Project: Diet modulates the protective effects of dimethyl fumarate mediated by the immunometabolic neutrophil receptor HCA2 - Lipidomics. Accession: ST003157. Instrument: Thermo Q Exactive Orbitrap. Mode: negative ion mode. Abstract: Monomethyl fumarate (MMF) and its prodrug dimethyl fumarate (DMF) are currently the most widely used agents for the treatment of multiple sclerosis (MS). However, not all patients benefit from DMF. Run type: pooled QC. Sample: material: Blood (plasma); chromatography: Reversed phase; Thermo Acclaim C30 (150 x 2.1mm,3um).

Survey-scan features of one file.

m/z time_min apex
886.5220 12.42 5.7e5
980.5852 12.42 5.3e5
1549.3814 12.42 5.0e5
954.5100 12.42 4.8e5
822.6048 12.42 4.2e5
1514.8844 12.42 4.1e5
908.6032 12.42 4.1e5
1018.6020 12.42 3.8e5
780.5941 12.42 3.5e5
293.1762 12.42 3.3e5
1583.3746 12.42 3.0e5
1684.8563 12.42 2.6e5
1583.8750 12.42 2.4e5
982.6929 12.42 2.2e5
1086.5901 12.42 2.1e5
2280.4920 12.42 2.1e5
1887.1964 12.42 2.0e5
870.6697 12.42 2.0e5
764.5275 12.42 2.0e5
1617.3694 12.42 1.9e5
1482.0906 12.42 1.8e5
2318.5057 12.42 1.5e5
1562.8966 12.42 1.4e5
2349.4772 12.42 1.4e5
835.5260 12.42 1.2e5
870.5508 12.42 1.2e5
2277.5050 12.42 1.2e5
370.2249 12.42 1.1e5
808.5070 12.42 1.1e5
370.4755 12.42 1.0e5
1237.7402 12.42 9.0e4
1588.1685 12.42 9.0e4
315.0422 12.42 8.8e4
896.6417 12.42 7.4e4
311.1693 12.42 7.4e4
2417.4617 12.42 6.7e4
933.4197 12.42 6.6e4
756.5573 12.42 5.2e4
311.2025 12.42 4.7e4
2292.4928 12.48 5.1e5
1668.2184 12.48 5.0e5
1168.7505 12.48 2.8e5
2360.4804 12.48 2.5e5
1562.1537 12.48 2.3e5
1656.2240 12.48 2.1e5
1724.2104 12.48 2.1e5
780.5574 12.48 2.1e5
938.6132 12.48 2.0e5
873.6003 12.48 2.0e5
1694.2346 12.48 1.8e5
1793.2023 12.48 1.7e5
1630.1385 12.48 1.5e5
1762.2195 12.48 1.4e5
378.1542 12.48 1.4e5
2428.4657 12.48 1.3e5
1831.2108 12.48 1.0e5
941.5901 12.48 1.0e5
1339.2214 12.48 9.4e4
1861.1850 12.48 9.0e4
1898.1942 12.48 8.3e4
1929.1676 12.48 8.3e4
1916.1802 12.48 7.6e4
1155.5800 12.48 6.4e4
2052.1489 12.48 6.4e4
1721.2163 12.48 6.4e4
877.5866 12.48 5.4e4
1196.5485 12.53 4.3e5
1736.2056 12.53 4.0e5
1464.8977 12.53 3.7e5
846.5806 12.53 3.3e5
915.6050 12.53 3.2e5
1804.1913 12.53 3.0e5
1872.1767 12.53 2.2e5
914.5667 12.53 1.8e5
1050.5424 12.53 1.8e5
1940.1676 12.53 1.5e5
856.5413 12.53 1.5e5
1006.6009 12.53 1.3e5
2008.1551 12.53 1.1e5
1305.2279 12.53 1.0e5
984.5646 12.53 9.3e4
1009.5764 12.53 8.9e4
1118.5268 12.53 8.9e4
1052.5452 12.53 7.3e4
1122.5467 12.53 7.1e4
1264.5336 12.58 2.5e5
810.6050 12.58 2.1e5
1332.5236 12.58 1.7e5
982.5534 12.58 1.7e5
1070.5296 12.58 1.1e5
1002.5384 12.58 1.0e5
1210.5655 12.58 7.1e4
769.6248 12.62 6.0e5
965.6219 12.62 3.9e5
892.6456 12.62 2.3e5
1033.6101 12.62 2.2e5
702.5471 12.62 1.7e5
1101.5968 12.62 1.6e5
1169.5854 12.62 1.1e5
1277.8122 12.67 3.3e5
906.6255 12.67 2.9e5
714.5109 12.67 1.8e5
2266.4793 12.67 1.5e5
2268.4824 12.67 1.3e5
1496.8848 12.67 1.2e5
1373.8530 12.67 9.6e4
942.5693 12.71 5.7e5
610.5433 12.71 5.2e5
1010.5560 12.71 4.2e5
1078.5458 12.71 2.6e5
939.6078 12.71 2.0e5
820.6140 12.71 1.1e5
743.6085 12.77 5.3e5
871.6209 12.77 4.6e5
2242.4739 12.77 3.7e5
794.5331 12.77 3.2e5
2311.4688 12.77 2.3e5
1645.2157 12.77 2.1e5
1798.1566 12.77 1.8e5
756.5933 12.77 1.7e5
362.1671 12.77 1.1e5
1727.2126 12.77 7.8e4
1662.1860 12.83 4.0e5
1514.1521 12.83 3.8e5
1730.1739 12.83 2.5e5
1143.7464 12.83 2.3e5
756.5565 12.83 2.0e5
1591.2395 12.83 1.9e5
2450.7956 12.83 1.8e5
1782.2041 12.83 1.7e5
2383.8075 12.83 1.6e5
1617.2572 12.83 1.5e5
1659.2252 12.83 1.4e5
2586.7685 12.83 9.1e4
2693.7644 12.83 8.9e4
1910.1567 12.83 7.3e4
1647.2315 12.88 5.2e5
849.5957 12.88 4.8e5
820.5495 12.88 4.7e5
1540.1695 12.88 4.3e5
1610.1832 12.88 4.2e5
894.6202 12.88 3.6e5
773.5336 12.88 3.0e5
794.5714 12.88 3.0e5
1715.2165 12.88 2.9e5
1702.2201 12.88 2.5e5
2679.7561 12.88 2.2e5
840.5739 12.88 2.0e5
1486.9039 12.88 1.8e5
1609.1564 12.88 1.7e5
1637.1978 12.88 1.6e5
2466.7696 12.88 1.5e5
2533.7529 12.88 1.4e5
2570.8116 12.88 1.2e5
1841.1643 12.88 1.2e5
2561.7873 12.88 1.1e5
1633.2282 12.88 1.1e5
2491.8131 12.88 7.9e4
832.6747 12.94 5.8e5
2430.8628 12.94 5.6e5
971.6643 12.94 5.5e5
2611.7708 12.94 4.8e5
870.6231 12.94 4.4e5
778.5779 12.94 3.7e5
1678.1696 12.94 3.4e5
876.6362 12.94 3.3e5
832.7158 12.94 3.0e5
1705.1968 12.94 2.3e5
1634.2360 12.94 2.3e5
1770.2107 12.94 2.3e5
869.6750 12.94 2.1e5
1666.3242 12.94 1.9e5
1030.5561 12.94 1.8e5
978.5428 12.94 1.6e5
834.6967 12.94 1.5e5
2626.7792 12.94 1.5e5
1251.7917 12.94 1.3e5
937.6626 12.94 1.3e5
946.5869 12.94 1.3e5
1818.1574 12.94 1.2e5
2628.7754 12.94 1.2e5
1751.1787 12.94 1.2e5
1131.6015 12.94 1.1e5
1080.7861 12.94 9.7e4
914.6128 12.99 5.4e5
2498.8471 12.99 3.4e5
2566.8369 12.99 3.3e5
836.5821 12.99 2.9e5
1746.1572 12.99 2.5e5
2748.7407 12.99 2.3e5
917.5862 12.99 2.0e5
832.7388 12.99 1.8e5
962.5688 12.99 1.7e5
2703.8121 12.99 1.7e5
1773.1787 12.99 1.6e5
2634.8212 12.99 1.6e5
2603.7461 12.99 1.1e5
1728.2269 12.99 9.2e4
2695.7660 12.99 8.2e4
2535.7494 12.99 6.6e4
890.5686 13.04 4.8e5
1059.6230 13.04 4.7e5
1960.1485 13.04 4.1e5
1847.2293 13.04 3.9e5
958.5566 13.04 3.9e5
982.5983 13.04 3.3e5
1915.2180 13.04 2.6e5
1050.5863 13.04 2.5e5
1127.6100 13.04 2.4e5
1814.1476 13.04 2.2e5
1838.1988 13.04 1.6e5
1842.1694 13.04 1.3e5
1906.1841 13.04 1.2e5
1052.5566 13.04 1.1e5
1975.1718 13.04 1.1e5
2815.7261 13.04 1.0e5
2771.7935 13.04 1.0e5
1882.1281 13.04 8.3e4
1909.1592 13.04 8.3e4
916.5731 13.04 8.2e4
981.6041 13.04 8.1e4
908.6402 13.09 3.7e5
1046.5266 13.09 2.3e5
2028.1380 13.09 2.3e5
1118.5744 13.09 2.2e5
985.5748 13.09 1.7e5
2096.1245 13.09 1.6e5
1098.5422 13.09 1.3e5
1983.2030 13.09 1.0e5
979.5402 13.09 8.8e4
2042.1557 13.09 8.5e4
898.5844 13.09 8.0e4
2051.1909 13.09 7.6e4
1234.5158 13.09 7.4e4
1952.1290 13.09 5.9e4
1240.5327 13.14 5.0e5
1026.5441 13.14 2.7e5
1376.5088 13.14 2.0e5
1094.5299 13.14 1.9e5
1186.5642 13.14 1.6e5
1162.5167 13.14 1.5e5
1121.5483 13.14 1.5e5
1053.5599 13.14 1.4e5
1195.6016 13.14 1.3e5
1254.5518 13.14 1.3e5
718.5404 13.14 1.2e5
1166.5303 13.14 1.2e5
1230.5039 13.14 1.1e5
2165.1165 13.14 1.0e5
1263.5847 13.14 8.2e4
976.6294 13.14 7.5e4
1977.1466 13.14 5.8e4
780.6381 13.19 5.7e5
860.5836 13.19 4.3e5
1308.5210 13.19 3.2e5
1211.8027 13.19 2.2e5
1714.2180 13.19 1.6e5
1646.2321 13.19 1.6e5
1782.2060 13.19 1.4e5
1165.7962 13.19 1.3e5
1850.1932 13.19 1.2e5
1548.8774 13.19 1.1e5
1444.4983 13.19 1.0e5
1189.5341 13.19 1.0e5
1784.2154 13.19 9.9e4
1322.5402 13.19 9.0e4
1918.1818 13.19 8.9e4
1618.2610 13.19 8.1e4
1986.1685 13.19 7.3e4
1512.4867 13.19 6.7e4
818.6211 13.19 6.4e4
1390.5321 13.19 5.9e4
2055.1639 13.19 5.8e4
1366.4783 13.19 5.7e4
896.6399 13.19 4.7e4
1458.5198 13.19 4.5e4
1299.4961 13.19 4.2e4
796.5508 13.24 4.1e5
864.5374 13.24 1.8e5
932.5260 13.24 1.5e5
1000.5123 13.24 1.0e5
928.5716 13.24 7.9e4
1686.2529 13.24 7.0e4
1076.6076 13.24 6.5e4
940.6309 13.24 5.9e4
1754.2396 13.24 5.8e4
1257.5235 13.24 5.6e4
2123.1458 13.24 5.4e4
875.6184 13.24 5.3e4
1821.2194 13.24 5.1e4
1325.5106 13.24 4.8e4
934.6171 13.24 4.6e4
1808.2250 13.24 4.4e4
1957.1889 13.24 4.2e4
1393.5001 13.24 3.8e4
769.6255 13.28 5.9e5
798.6049 13.28 5.6e5
1062.5908 13.28 4.9e5
965.6228 13.28 4.4e5
1130.5780 13.28 3.9e5
866.6308 13.28 3.1e5
844.5507 13.28 2.8e5
950.6144 13.28 2.6e5
790.6009 13.28 2.1e5
1101.5981 13.28 1.9e5
1018.6033 13.28 1.6e5
868.6112 13.28 1.5e5
912.5390 13.28 1.4e5
777.4742 13.28 1.4e5
767.4458 13.28 1.2e5
872.6430 13.28 1.0e5
980.5260 13.28 1.0e5
1086.5908 13.28 1.0e5
848.5961 13.28 8.0e4
1132.5862 13.28 7.6e4
1154.5784 13.28 5.9e4
1222.5642 13.28 4.9e4
955.5935 13.28 4.8e4
1011.5941 13.28 4.1e4
1741.2435 13.28 4.0e4
1002.6060 13.28 3.8e4
1033.6106 13.33 3.1e5
1169.5862 13.33 1.5e5
1237.5739 13.33 1.1e5
1305.5619 13.33 7.7e4
1373.5512 13.33 5.3e4
1079.5819 13.33 4.7e4
1091.5706 13.33 4.5e4
812.5469 13.38 3.7e5
880.5345 13.38 2.0e5
948.5224 13.38 1.5e5
1016.5103 13.38 1.2e5
891.6054 13.38 8.5e4
1084.4972 13.38 8.5e4
881.6808 13.38 6.2e4
1152.4844 13.38 5.5e4
1220.4711 13.38 4.0e4
865.5854 13.38 3.8e4
1441.5376 13.38 3.5e4
824.6222 13.42 6.3e4
888.6134 13.42 3.7e4
1468.8953 13.47 4.9e5
838.6010 13.47 2.6e5
1456.8955 13.47 2.3e5
722.5174 13.47 1.3e5
940.6854 13.47 9.0e4
1536.8816 13.47 8.7e4
790.5794 13.47 8.2e4
906.5890 13.47 5.9e4
1524.8820 13.47 4.6e4
934.6620 13.47 4.4e4
842.6332 13.50 5.5e5
920.6500 13.50 3.1e5
868.6490 13.50 2.1e5
1381.8638 13.50 1.3e5
1449.8510 13.50 8.5e4
988.6366 13.50 7.6e4
936.6378 13.50 3.6e4
869.6520 13.53 3.0e5
1494.9114 13.53 2.6e5
894.6660 13.53 7.1e4
812.5862 13.53 6.6e4
1562.8965 13.53 4.8e4
786.5705 13.56 1.8e5
529.4651 13.56 6.9e4
916.6518 13.56 6.2e4
612.5606 13.56 5.6e4
566.5542 13.56 4.3e4
764.5640 13.62 1.4e5
1034.7418 13.62 1.1e5
1470.5158 13.62 7.1e4
988.7360 13.62 4.9e4
1348.5582 13.62 4.3e4
1460.4815 13.62 3.5e4
1063.5940 13.65 2.8e5
1131.5812 13.65 2.1e5
1402.5273 13.65 1.1e5
1538.5043 13.65 5.7e4
1144.5948 13.65 5.6e4
1606.4918 13.65 3.9e4
862.6014 13.67 4.1e5
609.5609 13.67 2.9e5
1198.5659 13.67 2.6e5
1266.5525 13.67 2.1e5
563.5548 13.67 1.8e5
1334.5400 13.67 1.4e5
794.5757 13.67 1.0e5
626.5513 13.67 8.9e4
930.5894 13.67 8.8e4
599.5319 13.67 8.1e4
1188.5313 13.67 6.5e4
1280.5693 13.67 5.4e4
1256.5176 13.67 5.3e4
805.6485 13.67 5.1e4
1147.5676 13.67 4.7e4
1066.5667 13.67 4.2e4
1392.4934 13.67 4.1e4
1215.5567 13.67 4.0e4
1120.5433 13.70 7.2e4
1324.5054 13.70 5.8e4
